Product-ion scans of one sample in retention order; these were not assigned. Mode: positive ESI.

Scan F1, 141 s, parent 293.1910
            peak_mz  Relative intensity
            62.0605                 436
            81.0699                 305
            95.0856                 412
           101.9650                 269
           102.0915                 782
           109.1019                 317
           123.1167                 541
           145.0494                 359
           190.1214                 301
           193.1385                 897
           202.1069                 999

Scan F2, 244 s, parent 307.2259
            peak_mz  Relative intensity
            57.9064                  51
            69.0703                  84
            70.0021                  48
            72.9066                  52
            81.0699                 148
            88.0540                  54
            93.0697                  95
            95.0491                  62
            95.0855                 136
            97.0650                  69
           107.0857                  55
           108.0346                  49
           123.0802                  74
           128.0858                  53
           133.1009                  85
           134.1801                  56
           307.2247                 999

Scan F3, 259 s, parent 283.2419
            peak_mz  Relative intensity
            67.0547                  48
            81.0701                 125
            84.0811                  79
            95.0855                 135
           100.0757                 102
           109.1010                 123
           113.1513                  61
           121.1012                  66
           135.1166                  72
           147.1176                  73
           149.1319                  74
           159.1169                 121
           161.1326                  67
           173.1329                 150
           187.1490                 109
           201.1636                 109
           227.1797                  76
           283.2423                 999

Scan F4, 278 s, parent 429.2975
            peak_mz  Relative intensity
            65.9747                 328
            79.9616                 314
            81.0701                 399
            84.0924                 407
            93.0695                 428
           107.0853                 681
           109.1015                 485
           133.1012                 336
           145.1012                 379
           157.1007                 343
           159.1167                 759
           314.2141                 384
           364.2373                 405
           393.2809                 421
           411.2904                 999

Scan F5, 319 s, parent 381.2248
            peak_mz  Relative intensity
            95.0854                 102
           107.0858                 100
           109.1011                 131
           119.0856                  73
           166.8462                  55
           199.1466                  62
           306.8084                  56
           317.2445                 115
           363.3013                  72
           381.2207                 999

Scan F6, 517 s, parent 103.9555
            peak_mz  Relative intensity
            58.0655                  81
            62.9294                 999

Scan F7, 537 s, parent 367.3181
            peak_mz  Relative intensity
            67.0546                  80
            81.0700                 153
            95.0855                 126
            97.1013                  55
           109.1012                 120
           125.9353                  43
           128.9718                  43
           160.8224                  42
           198.1138                  48
           335.2963                  88
           367.3183                 999

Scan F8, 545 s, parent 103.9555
            peak_mz  Relative intensity
            60.0811                  41
            62.9294                 999

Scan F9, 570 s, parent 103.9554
            peak_mz  Relative intensity
            51.5438                  59
            56.2779                  54
            62.4415                  71
            62.4474                  61
            62.9294                 999
            66.3200                  70
            68.5260                  70
            71.0117                  65
            87.3721                  80
            87.6629                  80
            97.6726                  65

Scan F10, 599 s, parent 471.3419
            peak_mz  Relative intensity
           104.9923                 999
           119.0077                 260
           153.9696                  47
           471.3410                 771

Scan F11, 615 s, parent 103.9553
            peak_mz  Relative intensity
            60.0812                  59
            62.9294                 999
            70.9247                  56

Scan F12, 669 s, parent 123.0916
            peak_mz  Relative intensity
           123.0667                 131
           123.0804                 675
           123.0915                 999
           123.0999                 201

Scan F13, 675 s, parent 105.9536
            peak_mz  Relative intensity
            56.6652                  44
            64.2246                  47
            64.9276                 999
            65.0264                  60

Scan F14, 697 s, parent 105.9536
            peak_mz  Relative intensity
            59.4011                  48
            64.9276                 999
            67.5594                  42

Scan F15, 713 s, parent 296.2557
            peak_mz  Relative intensity
            90.9768                 110
            97.8769                  70
           134.9729                  77
           151.0332                  65
           218.8685                 161
           219.8661                  74
           296.2561                 999

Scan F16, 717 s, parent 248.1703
            peak_mz  Relative intensity
            57.9352                 205
            84.9594                  70
           117.8902                  59
           124.0868                 999
           125.0904                 925
           182.8883                 116
           199.8914                  99
           200.8981                  79
           204.8729                  75
           216.8936                  60
           217.9012                 113
           222.8835                  71
           226.8779                 142
           227.8947                 172
           244.8890                 297

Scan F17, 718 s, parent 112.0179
            peak_mz  Relative intensity
            70.9420                 730
            71.9404                  47
            88.0042                 111
            88.9523                 377
            89.0019                 999
            97.0095                  58
            98.0071                 498
           106.9628                  74

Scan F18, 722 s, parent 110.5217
            peak_mz  Relative intensity
            72.9373                  46
            77.9989                 101
            87.0040                 999
            88.0041                 117
            96.0092                 102
            97.0094                  66

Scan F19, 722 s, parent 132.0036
            peak_mz  Relative intensity
            62.9294                 267
            72.9373                 999
            73.0286                  49
            88.0042                 652
            89.0019                 268
            90.9032                 340
            90.9476                 515
            97.0094                 407
            98.0072                 152
            99.0032                 251
           108.9582                 113
           113.9636                 607
           115.9639                 127
           117.9595                  48
           121.9660                 241
           122.0191                 500

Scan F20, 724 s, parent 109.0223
            peak_mz  Relative intensity
            67.9352                 535
            72.9373                  95
            77.0012                  78
            77.9988                 114
            86.0064                 726
            87.0040                 999
            90.9476                  65
            95.0116                  69
            96.0092                  93

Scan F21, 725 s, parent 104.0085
            peak_mz  Relative intensity
            60.9869                  65
            62.9294                 414
            78.9971                 162
            97.0075                 999
            99.0032                  71

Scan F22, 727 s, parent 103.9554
            peak_mz  Relative intensity
            60.9868                  72
            62.9294                 304
            78.9972                 164
            97.0076                 999
            99.0032                  69

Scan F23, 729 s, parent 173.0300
            peak_mz  Relative intensity
            90.9033                 102
            99.0030                  88
           122.0191                 655
           131.9296                  82
           131.9745                 108
           132.0033                 108
           149.9404                 289
           149.9848                  45
           150.0141                 999

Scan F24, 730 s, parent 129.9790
            peak_mz  Relative intensity
            70.9421                  62
            77.9989                  83
            86.0064                  52
            87.0041                 999
            88.9525                 106
            96.0092                  94
            97.0075                  65
           111.9682                  53
           113.9636                 250

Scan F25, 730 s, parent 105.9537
            peak_mz  Relative intensity
            60.9868                  58
            64.9276                 999
            64.9551                  42
            78.9970                 148
            97.0075                 812
            99.0032                  86

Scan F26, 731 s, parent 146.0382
            peak_mz  Relative intensity
            62.9294                 117
            63.9279                  43
            64.9276                  85
            90.9476                  46
            97.0075                 160
           102.9889                  46
           118.9672                 164
           121.9661                 311
           122.0191                 999
           122.9632                 123
           122.9697                 139
           123.0229                 826
           123.9644                 612
           124.0147                 308

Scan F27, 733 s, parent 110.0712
            peak_mz  Relative intensity
            77.9989                 108
            87.0040                 999
            96.0092                  91
           110.0712                  84

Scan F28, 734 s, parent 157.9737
            peak_mz  Relative intensity
            74.9375                  40
            78.9971                  84
            97.0077                 297
           106.9919                 398
           111.9682                  46
           115.9638                  44
           125.0025                 999
           129.9789                  58

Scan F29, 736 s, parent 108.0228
            peak_mz  Relative intensity
            66.9484                  42
            67.9352                 999
            71.9295                 117
            72.9373                  94
            81.0448                 117
            85.0068                 344
            85.9452                  64
            86.0063                  58
            90.9477                  59
            94.0120                  91

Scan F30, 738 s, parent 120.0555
            peak_mz  Relative intensity
            60.9868                  44
            78.9308                 106
            78.9970                 105
            84.9596                  30
            96.9411                  64
            97.0075                 739
           102.0128                  63
           120.0555                 999

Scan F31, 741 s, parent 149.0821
            peak_mz  Relative intensity
            71.9295                 192
            72.9374                 130
            89.9398                 553
            90.9033                  55
            90.9475                  68
            95.8556                  51
           107.9503                 600
           113.9639                  87
           121.0282                 211
           122.0190                 123
           125.9609                 999
           130.9663                 942
           134.1519                  46
           149.0819                 802

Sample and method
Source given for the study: environmental samples
Instrument: Q Exactive
Method: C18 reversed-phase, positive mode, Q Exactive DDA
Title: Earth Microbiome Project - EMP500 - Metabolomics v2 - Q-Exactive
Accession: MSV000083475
